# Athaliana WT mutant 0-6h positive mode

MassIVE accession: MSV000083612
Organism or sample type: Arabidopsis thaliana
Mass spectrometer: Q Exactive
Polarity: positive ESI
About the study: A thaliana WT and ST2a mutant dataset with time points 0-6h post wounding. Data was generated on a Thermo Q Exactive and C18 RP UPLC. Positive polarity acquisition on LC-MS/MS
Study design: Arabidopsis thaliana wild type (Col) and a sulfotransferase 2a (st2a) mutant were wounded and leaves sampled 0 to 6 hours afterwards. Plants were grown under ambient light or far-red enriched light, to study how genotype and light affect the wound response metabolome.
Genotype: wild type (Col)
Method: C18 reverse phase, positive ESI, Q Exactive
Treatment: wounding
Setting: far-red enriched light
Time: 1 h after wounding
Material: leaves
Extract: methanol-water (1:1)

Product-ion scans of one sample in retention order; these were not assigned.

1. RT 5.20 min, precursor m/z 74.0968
mass=56.0501, height=14
mass=57.0341, height=5
mass=57.0705, height=3
mass=63.0745, height=1
mass=69.9258, height=1
mass=74.0969, height=100

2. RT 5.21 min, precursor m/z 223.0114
mass=118.0652, height=5
mass=133.0521, height=8
mass=146.0598, height=29
mass=149.0230, height=3
mass=158.9697, height=9
mass=171.0549, height=4
mass=172.0627, height=3
mass=174.9846, height=9
mass=176.9803, height=100
mass=181.9857, height=4
mass=189.0241, height=3
mass=190.0317, height=5
mass=194.9908, height=17
mass=199.9962, height=36

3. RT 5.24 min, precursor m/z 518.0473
mass=56.9654, height=100
mass=84.9601, height=14
mass=88.9371, height=12
mass=98.9756, height=43
mass=102.9526, height=7
mass=116.9860, height=19
mass=118.9474, height=12
mass=226.0565, height=8
mass=228.0358, height=11
mass=244.0673, height=64
mass=262.0779, height=14
mass=286.0776, height=14
mass=302.0725, height=97
mass=320.0830, height=53

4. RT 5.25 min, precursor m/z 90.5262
mass=56.9654, height=100
mass=70.0131, height=8
mass=73.9926, height=6
mass=79.0183, height=12
mass=87.9491, height=5
mass=88.1024, height=6

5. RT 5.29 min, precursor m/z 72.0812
mass=53.0392, height=1
mass=55.0548, height=47
mass=56.0500, height=1
mass=57.0579, height=17
mass=72.0813, height=100

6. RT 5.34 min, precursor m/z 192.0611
mass=68.9827, height=20
mass=82.0142, height=15
mass=86.9931, height=33
mass=99.0035, height=5
mass=100.0246, height=46
mass=105.0034, height=29
mass=110.0088, height=8
mass=118.0350, height=9
mass=122.0194, height=3
mass=123.9644, height=9
mass=128.0193, height=100
mass=146.0296, height=17
mass=151.0348, height=5
mass=169.0344, height=6

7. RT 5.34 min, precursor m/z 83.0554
mass=53.0028, height=23
mass=56.0501, height=100
mass=65.0823, height=16
mass=75.8749, height=17

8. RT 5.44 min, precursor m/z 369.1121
mass=91.0547, height=10
mass=104.9924, height=28
mass=121.0077, height=14
mass=133.0075, height=8
mass=147.0229, height=9
mass=165.0131, height=13
mass=177.0699, height=13
mass=201.0699, height=42
mass=207.0646, height=8
mass=219.0804, height=16
mass=227.0852, height=19
mass=255.0796, height=10
mass=303.1011, height=100
mass=369.1123, height=35

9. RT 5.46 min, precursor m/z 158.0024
mass=56.9654, height=11
mass=60.9870, height=5
mass=63.0027, height=2
mass=67.0547, height=2
mass=70.0656, height=8
mass=78.9975, height=31
mass=95.0858, height=3
mass=97.0079, height=100
mass=106.9921, height=25
mass=112.0759, height=5
mass=120.0235, height=3
mass=125.0025, height=80
mass=148.0183, height=3
mass=158.0024, height=2

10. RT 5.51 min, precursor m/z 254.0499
mass=56.9654, height=6
mass=58.9984, height=29
mass=77.0089, height=18
mass=84.9602, height=11
mass=95.0192, height=5
mass=101.0087, height=11
mass=119.0190, height=40
mass=137.0292, height=8
mass=145.0343, height=100
mass=163.0448, height=94
mass=168.0502, height=8
mass=186.0607, height=9
mass=231.0345, height=62
mass=249.0449, height=8

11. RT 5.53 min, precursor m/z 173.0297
mass=60.9871, height=9
mass=78.9975, height=9
mass=80.9931, height=10
mass=90.9036, height=6
mass=97.0079, height=11
mass=99.0036, height=47
mass=104.0088, height=6
mass=122.0193, height=100
mass=132.0035, height=19
mass=145.0350, height=3
mass=149.9402, height=4
mass=150.0140, height=87
mass=173.0300, height=3

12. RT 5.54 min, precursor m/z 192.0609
mass=68.9827, height=18
mass=82.0142, height=12
mass=86.9931, height=33
mass=100.0246, height=44
mass=105.0034, height=36
mass=105.0701, height=4
mass=110.0087, height=9
mass=118.0350, height=10
mass=123.0138, height=4
mass=123.9643, height=6
mass=128.0192, height=100
mass=146.0296, height=19
mass=151.0351, height=7
mass=169.0344, height=5

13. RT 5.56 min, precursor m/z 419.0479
mass=56.9654, height=100
mass=71.0861, height=4
mass=98.9756, height=55
mass=116.9860, height=40
mass=134.9963, height=26
mass=143.0014, height=25
mass=149.0232, height=6
mass=161.0119, height=54
mass=179.0224, height=22
mass=185.0119, height=3
mass=203.0222, height=54
mass=221.0329, height=14
mass=229.0015, height=12
mass=247.0120, height=43

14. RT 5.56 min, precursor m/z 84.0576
mass=50.0081, height=1
mass=53.0029, height=2
mass=56.0501, height=20
mass=64.9286, height=2
mass=84.0561, height=100

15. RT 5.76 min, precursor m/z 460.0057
mass=56.9654, height=22
mass=98.9756, height=100
mass=116.9859, height=47
mass=128.9858, height=3
mass=134.9963, height=12
mass=158.9962, height=17
mass=174.9733, height=4
mass=177.0067, height=11
mass=228.0360, height=8
mass=244.0309, height=6
mass=253.0046, height=4
mass=262.0414, height=16
mass=314.9503, height=4
mass=332.9612, height=25

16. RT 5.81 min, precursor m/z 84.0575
mass=56.0501, height=20
mass=84.0561, height=100

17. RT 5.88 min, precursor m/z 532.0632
mass=56.9654, height=100
mass=84.9601, height=11
mass=88.9372, height=11
mass=98.9756, height=28
mass=102.9527, height=7
mass=116.9860, height=13
mass=118.9474, height=12
mass=240.0724, height=7
mass=242.0516, height=10
mass=258.0829, height=63
mass=276.0934, height=14
mass=300.0935, height=10
mass=316.0882, height=78
mass=334.0986, height=24

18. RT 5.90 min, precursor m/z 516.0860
mass=180.0866, height=26
mass=194.1023, height=36
mass=196.1179, height=51
mass=240.1023, height=32
mass=242.1054, height=66
mass=256.0793, height=18
mass=260.1159, height=92
mass=274.0775, height=18
mass=274.0898, height=56
mass=292.0879, height=100
mass=300.1107, height=59
mass=312.1107, height=22
mass=318.1212, height=27
mass=436.1427, height=39

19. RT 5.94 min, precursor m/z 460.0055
mass=56.9654, height=20
mass=98.9756, height=100
mass=116.9860, height=45
mass=128.9858, height=3
mass=134.9962, height=13
mass=158.9962, height=11
mass=177.0067, height=7
mass=216.7997, height=5
mass=228.0364, height=6
mass=244.0308, height=5
mass=253.0047, height=4
mass=262.0414, height=16
mass=314.9504, height=4
mass=332.9614, height=22

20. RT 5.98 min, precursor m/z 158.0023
mass=56.9654, height=9
mass=60.9870, height=3
mass=67.0548, height=4
mass=70.0657, height=5
mass=78.9975, height=31
mass=95.0859, height=3
mass=97.0079, height=100
mass=106.9921, height=27
mass=112.0757, height=3
mass=120.0234, height=4
mass=125.0025, height=77
mass=130.0651, height=3
mass=143.0726, height=3
mass=148.0183, height=3

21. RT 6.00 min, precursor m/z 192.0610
mass=64.9278, height=2
mass=68.9827, height=17
mass=82.0142, height=11
mass=86.9931, height=28
mass=100.0246, height=41
mass=105.0035, height=38
mass=110.0088, height=8
mass=118.0349, height=11
mass=123.0136, height=5
mass=123.9642, height=7
mass=128.0192, height=100
mass=146.0296, height=14
mass=151.0350, height=9
mass=169.0342, height=4

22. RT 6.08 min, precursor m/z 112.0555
mass=56.9653, height=3
mass=58.9614, height=2
mass=59.9308, height=4
mass=70.0656, height=21
mass=70.9423, height=4
mass=80.0348, height=18
mass=83.0808, height=2
mass=84.0447, height=2
mass=84.0811, height=2
mass=89.0023, height=100
mass=89.0400, height=12
mass=97.9775, height=2
mass=98.0076, height=21
mass=100.0246, height=10

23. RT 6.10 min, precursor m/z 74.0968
mass=56.0500, height=14
mass=57.0341, height=4
mass=57.0705, height=2
mass=59.0735, height=1
mass=74.0969, height=100

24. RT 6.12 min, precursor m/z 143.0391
mass=55.0549, height=4
mass=60.9583, height=11
mass=60.9871, height=11
mass=69.0340, height=4
mass=78.9974, height=30
mass=97.0079, height=80
mass=97.0287, height=16
mass=102.0131, height=3
mass=102.0221, height=5
mass=115.0544, height=4
mass=119.9677, height=3
mass=120.0236, height=100
mass=125.0232, height=15
mass=138.0337, height=4

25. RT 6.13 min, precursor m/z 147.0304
mass=55.0549, height=4
mass=56.0581, height=5
mass=60.9871, height=9
mass=64.9278, height=18
mass=78.9975, height=11
mass=91.0545, height=5
mass=97.0079, height=18
mass=99.0036, height=3
mass=119.0492, height=3
mass=122.0192, height=4
mass=123.9643, height=16
mass=124.0149, height=100
mass=142.0252, height=11
mass=147.0305, height=7

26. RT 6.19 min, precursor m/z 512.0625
mass=101.0086, height=10
mass=116.9856, height=6
mass=119.0190, height=12
mass=130.0651, height=100
mass=134.9959, height=6
mass=143.0187, height=11
mass=158.9958, height=8
mass=161.0292, height=7
mass=188.0554, height=3
mass=206.0658, height=3
mass=221.0502, height=4
mass=230.0657, height=4
mass=301.0070, height=3
mass=316.9840, height=6

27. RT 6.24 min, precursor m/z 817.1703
mass=71.9908, height=7
mass=85.0288, height=4
mass=103.0544, height=5
mass=117.0573, height=6
mass=118.0649, height=2
mass=130.0650, height=100
mass=149.0293, height=3
mass=156.0680, height=6
mass=162.0370, height=6
mass=173.0291, height=15
mass=174.0369, height=17
mass=189.0480, height=3
mass=190.0555, height=3
mass=207.0582, height=57

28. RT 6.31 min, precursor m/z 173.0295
mass=60.9870, height=7
mass=78.9975, height=10
mass=80.9931, height=8
mass=90.9035, height=4
mass=97.0079, height=11
mass=99.0035, height=47
mass=104.0088, height=5
mass=122.0192, height=100
mass=129.0571, height=2
mass=132.0034, height=19
mass=145.0350, height=3
mass=149.9402, height=3
mass=150.0139, height=88
mass=173.0292, height=12

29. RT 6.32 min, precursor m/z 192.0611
mass=68.9826, height=13
mass=82.0142, height=12
mass=86.9931, height=27
mass=100.0246, height=41
mass=105.0034, height=33
mass=110.0087, height=9
mass=118.0349, height=11
mass=118.0414, height=4
mass=123.0138, height=4
mass=123.9639, height=5
mass=128.0192, height=100
mass=146.0294, height=18
mass=151.0349, height=10
mass=169.0344, height=5

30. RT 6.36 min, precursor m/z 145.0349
mass=60.9870, height=17
mass=62.9296, height=11
mass=75.0265, height=3
mass=78.9975, height=21
mass=93.0370, height=2
mass=97.0079, height=19
mass=99.0035, height=3
mass=104.0087, height=3
mass=121.9661, height=13
mass=122.0193, height=100
mass=145.0350, height=4

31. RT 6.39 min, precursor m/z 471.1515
mass=56.9654, height=33
mass=98.9756, height=100
mass=110.9754, height=7
mass=116.9859, height=50
mass=128.9858, height=9
mass=134.9964, height=14
mass=158.9964, height=10
mass=237.0279, height=6
mass=263.0950, height=15
mass=281.1053, height=9
mass=305.1050, height=30
mass=323.1160, height=59
mass=365.1266, height=14
mass=425.1476, height=39

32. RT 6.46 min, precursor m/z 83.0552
mass=51.0316, height=5
mass=56.0501, height=100
mass=67.0297, height=11
mass=67.0547, height=6

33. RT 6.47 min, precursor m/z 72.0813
mass=53.0392, height=1
mass=55.0548, height=45
mass=56.0501, height=1
mass=57.0579, height=18
mass=72.0813, height=100

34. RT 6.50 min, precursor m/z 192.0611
mass=56.9654, height=6
mass=68.9827, height=14
mass=82.0141, height=10
mass=86.9931, height=29
mass=100.0246, height=39
mass=105.0035, height=31
mass=110.0088, height=8
mass=118.0350, height=11
mass=123.0137, height=5
mass=123.9643, height=5
mass=128.0193, height=100
mass=146.0295, height=15
mass=151.0350, height=7
mass=174.0548, height=6

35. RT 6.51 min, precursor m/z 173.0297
mass=60.9871, height=12
mass=78.9975, height=9
mass=80.9931, height=13
mass=90.9036, height=5
mass=97.0079, height=7
mass=99.0035, height=44
mass=104.0089, height=7
mass=122.0193, height=100
mass=132.0034, height=20
mass=145.0350, height=2
mass=149.9401, height=3
mass=150.0140, height=90
mass=173.0297, height=4

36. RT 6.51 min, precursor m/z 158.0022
mass=56.9653, height=9
mass=60.9871, height=4
mass=67.0548, height=4
mass=70.0656, height=5
mass=74.0242, height=3
mass=78.9975, height=30
mass=97.0079, height=100
mass=106.9921, height=26
mass=112.0758, height=3
mass=120.0237, height=3
mass=125.0025, height=85
mass=130.0078, height=3
mass=143.0729, height=2
mass=148.0181, height=5

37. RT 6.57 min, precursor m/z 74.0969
mass=56.0501, height=11
mass=57.0341, height=4
mass=57.0705, height=3
mass=74.0969, height=100

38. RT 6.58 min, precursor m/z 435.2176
mass=121.0283, height=3
mass=153.0180, height=6
mass=154.0216, height=2
mass=160.9853, height=2
mass=191.0094, height=2
mass=217.0098, height=3
mass=217.0182, height=3
mass=221.0335, height=2
mass=273.1672, height=4
mass=287.0541, height=16
mass=288.0577, height=15
mass=289.0599, height=23
mass=359.0560, height=2
mass=435.2191, height=100

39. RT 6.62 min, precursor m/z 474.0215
mass=56.9654, height=23
mass=98.9756, height=100
mass=116.9860, height=41
mass=134.9963, height=11
mass=140.0017, height=3
mass=158.9962, height=12
mass=177.0068, height=6
mass=242.0514, height=8
mass=253.0047, height=3
mass=258.0469, height=6
mass=276.0570, height=27
mass=314.9506, height=4
mass=332.9614, height=22
mass=355.9771, height=3

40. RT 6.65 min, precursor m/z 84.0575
mass=56.0501, height=17
mass=67.0297, height=2
mass=84.0561, height=100

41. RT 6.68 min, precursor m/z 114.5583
mass=62.0244, height=16
mass=67.0295, height=4
mass=69.0704, height=5
mass=71.0296, height=100
mass=79.0546, height=3
mass=80.0348, height=5
mass=100.0246, height=6

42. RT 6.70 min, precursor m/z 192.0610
mass=68.9826, height=13
mass=82.0142, height=11
mass=86.9931, height=31
mass=100.0246, height=40
mass=105.0034, height=34
mass=110.0088, height=7
mass=118.0349, height=14
mass=123.0138, height=5
mass=123.9643, height=6
mass=128.0192, height=100
mass=131.0729, height=4
mass=146.0294, height=15
mass=146.0597, height=13
mass=151.0350, height=8

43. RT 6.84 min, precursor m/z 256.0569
mass=56.9653, height=100
mass=84.9600, height=13
mass=100.9912, height=14
mass=110.9754, height=8
mass=128.9858, height=11
mass=144.9806, height=8
mass=145.9838, height=6
mass=146.9962, height=13
mass=162.9910, height=10
mass=165.0066, height=12
mass=190.9859, height=18
mass=191.9893, height=16
mass=208.9963, height=29
mass=209.9999, height=29

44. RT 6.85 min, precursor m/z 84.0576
mass=56.0501, height=19
mass=62.0151, height=1
mass=84.0560, height=100

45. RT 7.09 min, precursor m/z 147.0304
mass=55.0549, height=3
mass=56.0582, height=4
mass=60.9870, height=10
mass=61.0112, height=2
mass=64.9278, height=18
mass=78.9975, height=14
mass=91.0545, height=2
mass=97.0079, height=20
mass=99.0035, height=3
mass=122.0191, height=4
mass=123.9643, height=21
mass=124.0149, height=100
mass=142.0253, height=11
mass=147.0306, height=8

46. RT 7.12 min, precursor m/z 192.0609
mass=55.0548, height=9
mass=68.9827, height=17
mass=82.0142, height=13
mass=86.9931, height=26
mass=98.9756, height=16
mass=100.0246, height=39
mass=105.0035, height=31
mass=110.0088, height=9
mass=116.9860, height=11
mass=118.0349, height=10
mass=128.0192, height=100
mass=146.0296, height=17
mass=146.0598, height=11
mass=151.0350, height=9

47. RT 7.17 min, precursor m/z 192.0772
mass=55.0548, height=10
mass=68.9826, height=18
mass=82.0142, height=11
mass=86.9931, height=30
mass=98.9756, height=17
mass=100.0246, height=41
mass=105.0034, height=33
mass=110.0088, height=10
mass=116.9859, height=10
mass=118.0349, height=10
mass=128.0192, height=100
mass=146.0295, height=16
mass=151.0349, height=10
mass=158.9962, height=7

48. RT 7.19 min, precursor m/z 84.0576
mass=56.0501, height=21
mass=67.0296, height=1
mass=84.0560, height=100

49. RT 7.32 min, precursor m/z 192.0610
mass=68.9827, height=14
mass=82.0142, height=11
mass=86.9931, height=27
mass=100.0246, height=41
mass=105.0034, height=32
mass=110.0088, height=9
mass=118.0349, height=8
mass=123.0140, height=3
mass=123.9645, height=3
mass=128.0192, height=100
mass=146.0295, height=16
mass=151.0349, height=10
mass=169.0343, height=3
mass=177.0417, height=8

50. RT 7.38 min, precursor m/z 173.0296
mass=60.9870, height=9
mass=67.0547, height=3
mass=78.9974, height=9
mass=80.9931, height=10
mass=90.9036, height=4
mass=97.0078, height=11
mass=99.0035, height=46
mass=104.0088, height=7
mass=122.0192, height=100
mass=132.0034, height=20
mass=145.0349, height=4
mass=150.0139, height=88
mass=173.0297, height=6

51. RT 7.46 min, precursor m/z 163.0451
mass=55.0548, height=2
mass=57.0704, height=4
mass=60.9870, height=3
mass=78.9974, height=3
mass=89.0600, height=4
mass=97.0079, height=4
mass=103.0544, height=11
mass=116.9662, height=2
mass=122.0192, height=8
mass=131.0489, height=7
mass=138.0339, height=9
mass=139.9819, height=2
mass=140.0295, height=100
mass=163.0454, height=34

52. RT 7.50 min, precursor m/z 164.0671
mass=82.0142, height=13
mass=100.0246, height=100
mass=105.0370, height=4
mass=118.0349, height=42
mass=123.0403, height=11
mass=136.0452, height=3
mass=136.0755, height=2
mass=140.0296, height=2
mass=141.0329, height=2
mass=141.0506, height=7

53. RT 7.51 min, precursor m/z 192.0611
mass=68.9526, height=4
mass=68.9826, height=18
mass=82.0142, height=14
mass=86.9930, height=32
mass=100.0246, height=44
mass=105.0034, height=35
mass=110.0088, height=9
mass=118.0349, height=13
mass=123.0137, height=5
mass=123.9644, height=4
mass=128.0192, height=100
mass=146.0295, height=14
mass=151.0349, height=11
mass=169.0344, height=3

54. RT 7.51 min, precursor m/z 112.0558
mass=56.9654, height=9
mass=58.9613, height=4
mass=59.9308, height=7
mass=70.0657, height=34
mass=70.9423, height=10
mass=79.9971, height=5
mass=80.0348, height=31
mass=82.0142, height=4
mass=84.0811, height=4
mass=89.0023, height=100
mass=89.0400, height=23
mass=98.0075, height=17
mass=100.0246, height=17
mass=112.0589, height=6

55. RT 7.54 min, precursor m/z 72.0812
mass=53.0391, height=1
mass=55.0548, height=44
mass=56.0501, height=1
mass=57.0579, height=17
mass=72.0813, height=100

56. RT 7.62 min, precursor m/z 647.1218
mass=192.0565, height=6
mass=205.0643, height=10
mass=220.0513, height=7
mass=234.0669, height=6
mass=237.0540, height=6
mass=248.0461, height=7
mass=262.0618, height=12
mass=265.0487, height=12
mass=290.0565, height=6
mass=291.0643, height=6
mass=294.0513, height=8
mass=308.0670, height=10
mass=340.0568, height=8
mass=351.0852, height=100

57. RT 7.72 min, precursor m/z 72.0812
mass=53.0392, height=1
mass=55.0548, height=43
mass=56.0500, height=1
mass=57.0579, height=16
mass=72.0813, height=100

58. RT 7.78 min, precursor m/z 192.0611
mass=68.9526, height=4
mass=68.9827, height=19
mass=82.0142, height=12
mass=86.9930, height=30
mass=100.0245, height=42
mass=105.0034, height=31
mass=110.0088, height=7
mass=118.0349, height=10
mass=123.0137, height=5
mass=123.9642, height=5
mass=128.0192, height=100
mass=146.0295, height=17
mass=151.0349, height=11
mass=169.0342, height=3

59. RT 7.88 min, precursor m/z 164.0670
mass=82.0142, height=13
mass=100.0246, height=100
mass=105.0370, height=2
mass=118.0349, height=38
mass=123.0403, height=13
mass=136.0452, height=4
mass=140.0295, height=3
mass=141.0328, height=2
mass=141.0506, height=8

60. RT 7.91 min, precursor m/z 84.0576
mass=52.0232, height=1
mass=56.0500, height=24
mass=57.9232, height=1
mass=67.0296, height=3
mass=84.0560, height=100
